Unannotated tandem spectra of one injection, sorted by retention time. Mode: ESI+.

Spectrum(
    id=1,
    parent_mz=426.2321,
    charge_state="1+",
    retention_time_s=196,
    mz=np.array([97.0647,99.0438,101.0596,101.8867,171.8992,176.8782,219.9830,280.9249,281.1378]),
    rel=np.array([100,78,30,31,25,23,30,23,26])
)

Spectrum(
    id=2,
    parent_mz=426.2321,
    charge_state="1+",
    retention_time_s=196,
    mz=np.array([97.1306,101.0678,113.1103,169.1976,307.3542,345.4003,352.3939,357.3632,366.4212,368.3858,373.3229,391.3570,394.4174,408.4435,409.4494,417.3354,418.0381]),
    rel=np.array([7,4,18,5,5,10,4,9,9,4,4,18,5,100,19,26,9])
)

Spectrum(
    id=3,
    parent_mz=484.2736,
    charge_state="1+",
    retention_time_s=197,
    mz=np.array([113.0690,123.1490,268.2363,325.3372,395.3383,409.4694,410.4599,415.4242,424.3905,426.3940,448.7893,449.4249,465.5497,466.5655,467.4822,472.7692,475.8407,476.6827]),
    rel=np.array([13,14,35,16,17,19,14,14,18,12,13,30,13,100,50,62,95,19])
)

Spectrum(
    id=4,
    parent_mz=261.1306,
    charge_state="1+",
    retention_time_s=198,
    mz=np.array([63.0880,123.0165,150.0922,151.9072,161.9416,169.1674,170.0304,175.1682,179.1270,191.2327,204.2595,225.2704,231.1183,243.2542,244.0999]),
    rel=np.array([11,8,9,5,10,56,19,6,23,7,17,59,12,100,28])
)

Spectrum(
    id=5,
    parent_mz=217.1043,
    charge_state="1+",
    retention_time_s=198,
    mz=np.array([75.0602,98.1258,101.8896,113.0252,127.1196,136.0294,137.1346,138.1628,170.2227,173.1954,174.1682,187.1451,187.8170,189.1796,199.2256,207.9524]),
    rel=np.array([8,100,24,23,10,8,27,71,13,21,12,69,8,31,65,4])
)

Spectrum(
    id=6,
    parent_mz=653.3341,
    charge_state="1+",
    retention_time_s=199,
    mz=np.array([489.1418,503.3019,570.3925,571.2809,572.2895,585.2534,593.2880,635.6129,636.6045,644.8110]),
    rel=np.array([61,6,7,100,3,4,7,6,56,6])
)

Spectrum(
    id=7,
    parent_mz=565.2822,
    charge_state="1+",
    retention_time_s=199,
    mz=np.array([285.2326,339.3060,343.3110,349.3724,401.3282,403.3216,417.3237,477.4128,483.3323,484.4252,491.4818,505.2858,547.5388,548.4951,549.2374,556.7683]),
    rel=np.array([3,4,4,3,10,4,4,10,12,5,4,6,58,100,5,4])
)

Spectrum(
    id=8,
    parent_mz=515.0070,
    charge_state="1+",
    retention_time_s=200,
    mz=np.array([104.9923,186.9951,268.9982]),
    rel=np.array([39,100,55])
)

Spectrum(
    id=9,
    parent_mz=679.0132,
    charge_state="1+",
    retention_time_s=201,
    mz=np.array([104.9923,186.9951,268.9983]),
    rel=np.array([37,100,69])
)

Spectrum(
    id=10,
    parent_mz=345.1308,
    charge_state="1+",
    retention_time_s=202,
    mz=np.array([104.9923,123.0415,137.0574,197.0779,199.0366,213.0520,213.1088,262.9814,271.0941,315.0847,345.1302]),
    rel=np.array([4,4,3,4,5,21,3,4,44,2,100])
)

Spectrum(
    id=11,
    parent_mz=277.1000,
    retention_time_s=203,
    mz=np.array([95.1195,137.0771,141.0350,147.1748,188.1551,195.2236,205.2146,218.2538,224.2080,229.2078,231.0765,235.2527,241.2453,242.2601,245.1724,259.3260,260.2741,260.9545]),
    rel=np.array([11,12,6,14,15,47,15,18,6,10,10,11,25,15,54,100,12,10])
)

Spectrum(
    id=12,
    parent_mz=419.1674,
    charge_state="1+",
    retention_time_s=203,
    mz=np.array([123.0416,137.0569,139.0155,153.0311,175.0343,197.0575,197.0785,199.0359,211.0730,213.0520,213.1085,227.0676,271.0940,285.1100,287.0890,345.1304,387.1409,419.1673]),
    rel=np.array([4,4,3,3,3,3,4,5,3,43,3,12,44,4,27,44,7,100])
)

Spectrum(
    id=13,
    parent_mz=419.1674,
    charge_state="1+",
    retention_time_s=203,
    mz=np.array([153.1274,197.1984,211.1638,213.0977,227.1089,271.1503,285.2118,287.1503,327.1861,337.2556,345.2432,387.3636,389.3893,401.2776]),
    rel=np.array([3,4,5,28,14,40,8,32,8,4,100,8,3,3])
)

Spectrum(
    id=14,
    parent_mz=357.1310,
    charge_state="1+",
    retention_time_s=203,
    mz=np.array([123.0417,128.9536,137.0573,191.0073,191.0413,197.0572,197.0780,199.0366,209.0782,223.0733,225.0522,265.1031,269.1349,275.0679,275.1228,283.0944,327.0845,357.1303]),
    rel=np.array([3,2,4,1,2,2,4,6,10,3,21,2,2,2,2,26,2,100])
)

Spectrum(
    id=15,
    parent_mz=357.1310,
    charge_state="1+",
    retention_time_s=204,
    mz=np.array([137.0240,193.0863,197.1827,199.1910,209.1398,223.1576,225.1707,265.2791,269.1399,275.1194,283.1789,297.1618,299.2388,325.1955,327.2502,339.3000,348.9638]),
    rel=np.array([5,3,7,9,15,4,38,4,11,15,100,4,5,3,3,7,6])
)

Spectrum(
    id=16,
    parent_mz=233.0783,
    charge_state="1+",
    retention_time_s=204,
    mz=np.array([127.0991,131.9217,133.1369,135.0038,136.9273,151.0948,158.0601,169.2054,175.1582,177.2205,186.2026,187.2392,189.2120,197.9465,201.0172,205.2375,215.2131,216.2160]),
    rel=np.array([5,11,4,8,4,9,9,5,17,9,8,9,13,7,10,28,100,23])
)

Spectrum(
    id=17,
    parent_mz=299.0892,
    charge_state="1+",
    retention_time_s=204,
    mz=np.array([123.1329,155.1572,209.2159,217.1405,225.1441,226.0509,281.3331]),
    rel=np.array([4,5,5,61,100,7,17])
)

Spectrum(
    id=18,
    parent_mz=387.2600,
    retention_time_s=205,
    mz=np.array([171.1491,181.0835,183.0627,195.0988,255.1198,299.0896,313.1622]),
    rel=np.array([100,5,10,9,13,3,6])
)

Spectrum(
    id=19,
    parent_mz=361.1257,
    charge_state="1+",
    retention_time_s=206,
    mz=np.array([153.1611,155.1430,197.2230,213.1515,227.1614,229.2552,269.2654,271.2899,273.2291,287.2347,288.1229,329.3263,343.0013]),
    rel=np.array([4,3,4,29,7,16,3,9,13,100,3,8,3])
)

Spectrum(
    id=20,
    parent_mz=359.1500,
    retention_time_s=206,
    mz=np.array([123.0415,137.0573,139.0158,140.1427,191.0399,197.0574,197.0782,199.0362,207.0150,211.0935,227.0675,271.0941,285.1132,359.1463]),
    rel=np.array([6,3,2,3,41,2,4,3,2,4,11,32,5,100])
)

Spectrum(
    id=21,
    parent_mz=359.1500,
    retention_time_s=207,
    mz=np.array([191.1190,197.2077,199.1976,211.2019,227.1593,227.8660,271.1823,271.9095,285.2540,286.1365,341.3382,342.3688]),
    rel=np.array([14,6,5,6,26,4,100,5,22,4,4,4])
)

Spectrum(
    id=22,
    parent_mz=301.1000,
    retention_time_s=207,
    mz=np.array([130.9443,139.0623,141.1802,153.1714,197.2343,213.1476,215.0925,227.2424,228.2769,238.9811,243.3022,255.2882,258.1967,264.8898,269.2942,284.3544]),
    rel=np.array([6,9,3,4,20,100,4,77,10,5,3,12,4,4,8,22])
)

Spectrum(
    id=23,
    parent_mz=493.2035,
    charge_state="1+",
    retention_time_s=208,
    mz=np.array([211.2664,213.1111,227.1205,271.1929,285.2078,287.2042,301.1907,327.3043,329.2606,345.2315,347.2326,359.3356,361.2532,401.2843,419.3055,459.4410,461.2962,475.4283]),
    rel=np.array([5,7,13,37,28,30,19,6,5,36,5,8,22,11,100,9,11,13])
)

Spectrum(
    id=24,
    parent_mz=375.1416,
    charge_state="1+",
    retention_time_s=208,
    mz=np.array([144.9266,191.0402,207.0138,213.0519,227.0680,271.0954,287.0887,301.1054,375.1412]),
    rel=np.array([5,10,100,28,17,7,28,25,59])
)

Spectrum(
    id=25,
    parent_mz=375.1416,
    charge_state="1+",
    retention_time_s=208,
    mz=np.array([139.0724,153.1457,207.0313,207.7793,213.1302,227.0913,271.1989,283.1263,287.1543,287.9092,301.2519,302.2156,327.3275,329.3187,330.3625,343.1983,357.3250,358.2816]),
    rel=np.array([5,5,54,5,20,22,16,4,100,6,88,3,3,4,3,9,13,4])
)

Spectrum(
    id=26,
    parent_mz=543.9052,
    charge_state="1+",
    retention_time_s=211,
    mz=np.array([349.2635,359.3173,375.2178,397.1474,398.3696,400.2356,413.3724,425.2260,437.3917,462.0974,500.5350,508.5182,509.5965,512.2948,525.5247,526.3428,527.1080,535.1628]),
    rel=np.array([18,19,83,44,16,21,18,17,17,17,23,16,17,33,50,100,77,22])
)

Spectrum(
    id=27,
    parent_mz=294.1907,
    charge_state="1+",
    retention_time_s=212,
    mz=np.array([97.1115,101.1263,129.0978,131.1655,148.8769,161.0359,181.2044,195.2404,220.2310,230.0966,231.2057,234.7507,236.9052,238.9780,243.2921,276.2802,277.3005,286.1115]),
    rel=np.array([4,10,4,6,6,5,16,7,8,6,56,4,10,5,5,100,20,5])
)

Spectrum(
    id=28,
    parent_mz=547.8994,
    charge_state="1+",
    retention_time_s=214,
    mz=np.array([283.2827,341.2654,383.1387,386.3900,402.1450,429.8978,436.3081,443.1610,450.2012,459.8168,485.1358,504.3085,511.7235,513.4104,529.6152,530.3818,531.1458,532.4967]),
    rel=np.array([22,15,23,25,15,20,22,23,31,36,22,19,20,18,66,49,100,24])
)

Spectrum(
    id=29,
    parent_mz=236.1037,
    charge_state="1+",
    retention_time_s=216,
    mz=np.array([97.1262,159.1094,219.2592]),
    rel=np.array([10,4,100])
)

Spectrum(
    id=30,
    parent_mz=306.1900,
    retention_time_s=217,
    mz=np.array([177.1417,183.2362,185.1670,193.2179,212.9828,215.2102,243.2902,245.0867,250.3080,278.3368,286.2211,288.2852]),
    rel=np.array([64,6,3,7,4,4,14,4,5,13,9,100])
)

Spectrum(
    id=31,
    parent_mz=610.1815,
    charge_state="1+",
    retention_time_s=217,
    mz=np.array([149.0446,167.0550,221.0837,239.0943,281.0507,285.0092,299.0613,344.9759,355.0693,400.9843,415.0358,418.9947]),
    rel=np.array([16,6,25,17,11,27,23,6,100,10,10,8])
)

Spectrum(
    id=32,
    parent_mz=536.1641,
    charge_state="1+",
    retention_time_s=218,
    mz=np.array([149.0448,167.0553,221.0840,223.0635,225.0425,239.0947,281.0510,299.0616,341.0175,344.9759,359.0284,415.0362]),
    rel=np.array([48,21,9,10,4,6,54,100,7,20,17,45])
)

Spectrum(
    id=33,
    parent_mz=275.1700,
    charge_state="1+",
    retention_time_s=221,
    mz=np.array([123.1634,135.1410,140.9504,149.1462,178.2295,183.1540,185.2259,186.9628,194.0847,198.0618,217.2372,227.2452,227.8830,243.2792,245.1953,250.9167,258.3094,259.1025]),
    rel=np.array([11,27,9,19,44,22,28,15,12,14,46,14,8,8,10,8,100,42])
)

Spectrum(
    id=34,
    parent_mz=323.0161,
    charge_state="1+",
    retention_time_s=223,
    mz=np.array([97.0273,154.9957,157.1328,182.1204,205.1364,205.8393,221.2421,225.2235,239.2343,252.0890,253.3116,264.2319,266.1711,275.1885,278.2099,287.6976,305.3485,306.3738]),
    rel=np.array([6,9,9,9,8,8,9,8,8,10,11,7,9,6,12,19,100,15])
)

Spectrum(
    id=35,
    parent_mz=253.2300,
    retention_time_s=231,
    mz=np.array([58.0850,89.0888,103.0938,133.1066,140.1724,147.1344,155.1968,165.2108,177.1385,180.1938,183.1174,193.2144,195.1659,207.1674,209.2668,217.2602,235.2454,236.2661]),
    rel=np.array([10,12,73,26,17,28,4,4,29,35,35,7,18,10,4,9,100,53])
)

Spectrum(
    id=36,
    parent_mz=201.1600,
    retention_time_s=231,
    mz=np.array([81.9292,101.1200,102.1251,111.1420,112.1259,128.1650,138.1389,153.1572,156.1941,156.9424,168.1729,169.1397,171.2002,171.9884,183.1841,184.1872]),
    rel=np.array([3,3,14,10,6,6,69,16,54,3,30,7,100,6,65,20])
)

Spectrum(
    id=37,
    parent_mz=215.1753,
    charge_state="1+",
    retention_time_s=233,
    mz=np.array([97.1134,116.1480,123.0898,127.1682,138.1815,139.1143,141.1814,145.1802,156.1971,157.1283,169.1979,170.0822,179.1122,183.1644,185.2265,186.0623,197.2544,198.2378]),
    rel=np.array([30,20,23,5,51,16,4,6,54,11,14,4,4,8,100,7,58,32])
)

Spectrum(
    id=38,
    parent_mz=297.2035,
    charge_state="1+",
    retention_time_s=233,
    mz=np.array([195.2449,227.2141,227.9285,265.3095,279.3308]),
    rel=np.array([13,100,10,6,7])
)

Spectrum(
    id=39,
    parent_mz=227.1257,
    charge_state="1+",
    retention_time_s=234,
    mz=np.array([123.1247,140.1672,151.0992,167.1735,169.1369,170.0419,181.1815,191.2207,195.1770,197.2142,199.2108,208.2203,209.1704,210.2002]),
    rel=np.array([7,4,100,5,94,7,9,6,30,12,3,50,53,24])
)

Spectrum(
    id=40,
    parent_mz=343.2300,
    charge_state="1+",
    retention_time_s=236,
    mz=np.array([138.0560,140.1468,143.1106,211.1905,255.3141,269.2685,311.2811,325.3941]),
    rel=np.array([4,6,100,15,5,8,5,15])
)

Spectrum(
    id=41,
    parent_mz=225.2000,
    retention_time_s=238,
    mz=np.array([121.1545,123.1521,143.0920,165.1049,167.1447,169.2198,179.1199,183.2199,193.2315,207.2007,208.2195]),
    rel=np.array([3,8,5,13,4,6,24,6,7,100,48])
)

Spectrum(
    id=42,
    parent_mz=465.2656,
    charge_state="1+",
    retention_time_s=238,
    mz=np.array([223.1467,251.2862,433.4136,447.4750,448.3714,456.8702]),
    rel=np.array([4,9,5,10,10,100])
)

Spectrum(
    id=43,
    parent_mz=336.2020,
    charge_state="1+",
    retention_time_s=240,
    mz=np.array([101.1356,115.1163,123.1359,141.1493,143.1785,157.1057,169.1989,189.1783,201.1867,215.2572,243.1094,261.2414,273.2260,301.2650,319.3199,321.2823]),
    rel=np.array([7,41,37,13,7,7,18,3,21,12,10,26,10,44,100,5])
)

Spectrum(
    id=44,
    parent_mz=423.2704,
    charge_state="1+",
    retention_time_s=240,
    mz=np.array([140.1433,151.0718,223.1049]),
    rel=np.array([10,4,100])
)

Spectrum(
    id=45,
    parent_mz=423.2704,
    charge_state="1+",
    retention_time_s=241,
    mz=np.array([209.1871,223.1972,223.9550,251.1930,341.7063,360.3922,365.3525,377.3642,391.3537,404.6522,414.9085]),
    rel=np.array([3,100,11,6,5,5,8,5,10,3,42])
)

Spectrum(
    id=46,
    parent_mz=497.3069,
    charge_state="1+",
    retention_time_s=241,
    mz=np.array([140.1434,151.0724,163.0725,165.0881,186.0573,195.0985,227.1251,239.1250,241.1405,271.1511]),
    rel=np.array([3,27,15,31,3,100,6,11,3,9])
)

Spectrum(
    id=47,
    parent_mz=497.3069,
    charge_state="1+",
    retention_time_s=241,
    mz=np.array([165.1161,195.1606,239.2071,241.2488,271.1748,281.2713,315.2033,325.1831,365.3773,421.3631,423.3752,433.4644,437.4417,439.4340,465.3710,479.4654,488.3555,489.0113]),
    rel=np.array([6,18,17,5,34,21,17,4,4,18,5,5,6,11,100,21,9,4])
)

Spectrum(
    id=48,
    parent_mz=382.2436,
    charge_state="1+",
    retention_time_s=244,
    mz=np.array([97.0640,97.9952,119.9846,123.9363,140.1432,144.0359,157.9650,166.0869,297.0242,354.3705,364.3045]),
    rel=np.array([34,23,28,20,100,25,24,52,24,51,28])
)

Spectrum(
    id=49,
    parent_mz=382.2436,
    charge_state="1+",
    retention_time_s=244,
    mz=np.array([97.0907,115.1576,123.0841,125.1188,141.0900,166.1467,197.2454,217.1688,285.2102,289.2118,308.3265,309.2872,323.3207,324.2332,347.3001,350.3428,364.3495,365.3838]),
    rel=np.array([12,6,17,8,19,7,5,20,5,9,11,5,5,8,10,12,100,35])
)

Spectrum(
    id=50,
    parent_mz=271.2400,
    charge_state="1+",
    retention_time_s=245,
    mz=np.array([74.0778,113.0865,137.1432,156.1890,171.0038,181.2324,195.2018,197.0971,213.2082,225.2285,239.2589,241.2479,253.2816]),
    rel=np.array([35,11,4,100,11,14,42,13,4,6,5,4,21])
)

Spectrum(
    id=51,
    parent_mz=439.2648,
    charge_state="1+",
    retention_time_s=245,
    mz=np.array([223.1619,239.1699,251.2348,267.2953,307.3056,339.3741,362.4060,363.4146,365.2686,375.2829,379.4206,381.3517,383.3284,407.3183,409.3434,421.4659,422.3452,430.6804]),
    rel=np.array([77,75,10,6,17,6,8,30,19,77,16,39,15,77,100,46,8,8])
)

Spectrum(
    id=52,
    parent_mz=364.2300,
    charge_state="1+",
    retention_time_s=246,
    mz=np.array([97.0931,123.0919,143.1347,155.1965,169.2014,183.1866,205.2378,251.2658,261.1598,301.2621,346.4283,347.3810,355.8187]),
    rel=np.array([11,14,3,8,17,8,4,13,5,100,53,9,5])
)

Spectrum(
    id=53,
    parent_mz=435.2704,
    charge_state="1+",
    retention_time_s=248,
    mz=np.array([169.2098,187.1837,195.1238,211.2291,213.1884,255.2880,269.2655,287.2672,303.2888,323.0801,329.2826,343.3547,361.3149,377.3786,403.3889,417.4099,418.4152,426.8203]),
    rel=np.array([17,38,19,27,27,18,26,25,16,22,19,20,79,17,34,100,18,27])
)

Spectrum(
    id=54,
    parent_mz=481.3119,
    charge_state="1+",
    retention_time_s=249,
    mz=np.array([157.1189,181.1478,215.1488,239.2247,265.2422,353.3612,369.2781,387.3794,405.3430,418.3976,422.6764,423.4088,437.5233,449.4838,462.4933,463.5078,464.4186,472.9281]),
    rel=np.array([36,21,16,47,57,14,100,53,92,15,14,41,33,13,21,83,23,78])
)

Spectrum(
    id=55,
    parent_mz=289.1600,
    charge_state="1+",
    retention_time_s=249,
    mz=np.array([98.0966,138.1271,140.1426,169.8325,221.0484,239.0594,257.0905,271.1531,289.1609]),
    rel=np.array([39,31,19,21,19,20,16,21,100])
)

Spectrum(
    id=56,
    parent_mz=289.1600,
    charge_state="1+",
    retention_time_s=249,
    mz=np.array([111.1483,127.1352,138.1832,141.1112,156.0907,157.1985,171.1739,172.8645,187.1949,192.2294,201.1194,205.1444,233.1498,257.2279,271.2282,272.2160,273.2490,274.3034]),
    rel=np.array([5,7,17,6,9,5,5,7,5,6,10,6,12,11,100,68,11,8])
)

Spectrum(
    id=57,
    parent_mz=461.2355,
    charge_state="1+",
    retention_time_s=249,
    mz=np.array([123.0417,137.0573,181.0835,183.0627,195.0990,197.0781,209.1146,239.1254,253.1409,255.1202,269.1357,271.1518,313.1624,329.1585,329.1880,387.2044,401.2509,461.2365]),
    rel=np.array([26,25,42,17,61,15,9,8,16,100,36,8,18,26,15,28,20,91])
)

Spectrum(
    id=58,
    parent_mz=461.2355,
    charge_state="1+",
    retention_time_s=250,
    mz=np.array([137.0568,181.1648,195.1747,197.1308,209.1623,237.1965,239.2400,253.2373,255.2333,269.1670,313.2814,327.3071,329.2686,369.3741,387.3217,401.3981,429.3320,443.4506]),
    rel=np.array([14,19,46,9,12,10,8,19,94,41,22,12,60,9,100,36,11,9])
)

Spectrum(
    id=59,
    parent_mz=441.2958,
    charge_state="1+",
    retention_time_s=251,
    mz=np.array([187.2045,187.8873,309.3171,367.4309,381.4019,383.3571,409.3368,423.4546]),
    rel=np.array([100,17,6,6,13,8,4,12])
)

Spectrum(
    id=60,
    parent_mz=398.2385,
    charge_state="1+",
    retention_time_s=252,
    mz=np.array([141.1741,187.1670,252.2870,255.1707,266.2817,295.2581,296.2162,309.3146,325.2645,329.2829,338.3475,353.4200,362.7032,363.4453,366.4233,380.3448,381.3990,389.7547]),
    rel=np.array([4,5,6,5,5,25,5,4,7,41,17,16,24,100,6,74,22,11])
)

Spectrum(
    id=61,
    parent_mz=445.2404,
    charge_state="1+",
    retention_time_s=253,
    mz=np.array([122.9942,137.1242,140.1737,181.1216,183.1208,195.1824,237.1931,239.2056,253.2078,255.1843,297.2357,311.2916,313.2382,353.4148,371.3144,385.3960,427.3663,429.1990]),
    rel=np.array([5,16,5,36,11,74,14,16,72,8,5,29,45,6,100,7,11,22])
)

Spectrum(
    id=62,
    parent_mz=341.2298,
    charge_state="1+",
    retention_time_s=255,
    mz=np.array([165.0882,195.0985,209.0781,241.1403,247.1662,271.1512,277.1768,309.2029,341.2268]),
    rel=np.array([25,100,3,3,3,22,7,5,15])
)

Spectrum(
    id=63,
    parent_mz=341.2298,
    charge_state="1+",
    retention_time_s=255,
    mz=np.array([195.1629,209.1091,267.2050,271.2037,271.9705,277.2361,309.3640,323.2806]),
    rel=np.array([41,7,5,100,3,10,5,6])
)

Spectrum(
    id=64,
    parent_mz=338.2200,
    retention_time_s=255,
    mz=np.array([115.0908,123.0672,123.9514,131.1725,157.1669,165.1938,206.1658,224.2749,235.1926,244.3099,245.7439,250.1710,252.2166,254.3022,265.2412,280.3286,281.3530,319.8043]),
    rel=np.array([74,100,14,8,17,9,17,8,8,9,9,19,10,16,25,17,20,19])
)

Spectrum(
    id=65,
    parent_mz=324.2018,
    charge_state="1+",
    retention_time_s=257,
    mz=np.array([123.1190,152.1756,180.9897,185.1678,209.2204,237.2983,267.3142,268.1355,293.2496,296.0005,297.2149,309.3441,310.3280]),
    rel=np.array([14,100,10,6,19,20,65,10,52,5,6,17,8])
)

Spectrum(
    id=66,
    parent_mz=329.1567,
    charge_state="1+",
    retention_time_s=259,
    mz=np.array([95.1273,123.1534,125.0917,137.0816,138.0508,181.1638,183.1748,195.1508,195.7961,197.1836,211.2203,237.2620,239.2974,255.2490,256.0849,271.2688,311.3074,312.3407]),
    rel=np.array([5,14,4,36,5,16,33,19,3,24,3,4,10,100,7,5,9,4])
)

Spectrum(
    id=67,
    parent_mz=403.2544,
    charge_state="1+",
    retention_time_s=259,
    mz=np.array([112.0995,114.0913,123.0416,137.0571,154.1222,181.0832,183.0625,187.1438,195.0988,197.0781,211.0938,213.1092,255.1199,271.0954,271.1515,329.1624,329.1907]),
    rel=np.array([7,9,10,6,6,5,4,100,4,10,3,3,14,7,5,4,3])
)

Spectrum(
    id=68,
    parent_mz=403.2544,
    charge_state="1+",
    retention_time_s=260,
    mz=np.array([123.0850,137.0698,181.1539,183.1422,195.2096,197.1687,199.2490,211.1787,213.1960,255.2624,269.2871,271.2764,311.3554,313.3738,329.3075,343.3405,373.3838,385.4341]),
    rel=np.array([9,16,9,10,17,36,7,16,8,46,9,71,9,7,100,28,7,15])
)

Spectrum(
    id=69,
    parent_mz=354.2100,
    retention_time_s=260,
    mz=np.array([89.0105,97.0563,113.1375,133.1036,137.1773,151.1723,197.1288,256.8642,289.6877,291.3189,296.3599,309.3736,319.3701,322.3347,323.3725,332.3678,336.3539,337.4191]),
    rel=np.array([6,9,18,16,7,6,7,8,6,28,15,58,10,19,12,9,100,26])
)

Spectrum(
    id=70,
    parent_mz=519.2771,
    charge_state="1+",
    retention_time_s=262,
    mz=np.array([181.0919,187.1729,195.1213,237.1878,239.1707,253.2037,255.2107,267.1863,311.2398,313.2400,327.2383,371.2963,385.3129,387.3171,427.3090,445.3565,459.4052,487.3056]),
    rel=np.array([21,12,43,11,12,48,48,16,17,51,45,19,16,65,12,100,29,12])
)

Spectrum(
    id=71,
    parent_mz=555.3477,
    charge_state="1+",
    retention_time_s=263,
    mz=np.array([123.0556,137.1635,157.2017,181.1205,213.0761,215.0779,409.3983,425.3184,427.4160,443.3066,461.3558,479.2982,481.4217,495.4238,497.5147,523.3344,536.6166,537.4879]),
    rel=np.array([20,10,12,16,14,23,20,14,11,35,66,100,16,20,51,15,12,72])
)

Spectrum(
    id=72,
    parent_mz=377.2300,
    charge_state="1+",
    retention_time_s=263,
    mz=np.array([140.1440,151.0191,219.8762,219.8934,293.1844,323.6656]),
    rel=np.array([100,38,31,30,61,42])
)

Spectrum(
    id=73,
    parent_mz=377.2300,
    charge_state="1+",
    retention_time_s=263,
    mz=np.array([146.9909,213.2083,251.2976,256.1971,277.3088,279.3359,287.2675,303.1715,313.3606,314.2971,317.2808,331.3614,332.2735,341.3560,342.3647,345.2607,359.3116,360.2865]),
    rel=np.array([8,9,36,7,8,9,7,30,7,25,7,11,17,7,16,17,100,22])
)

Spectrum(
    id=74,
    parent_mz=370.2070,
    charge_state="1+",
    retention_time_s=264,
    mz=np.array([89.1065,133.1269,177.1292,221.2579,265.2723,353.2852,353.9152]),
    rel=np.array([5,8,17,5,22,100,11])
)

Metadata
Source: Homo sapiens
MS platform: LTQ Orbitrap Velos
Run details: material: primary human airway epithelial cells; method: lipidomics LC-MS/MS positive mode, HSS T3 column, LTQ Orbitrap Velos; time: 12 h; treatment: mock infection
Study: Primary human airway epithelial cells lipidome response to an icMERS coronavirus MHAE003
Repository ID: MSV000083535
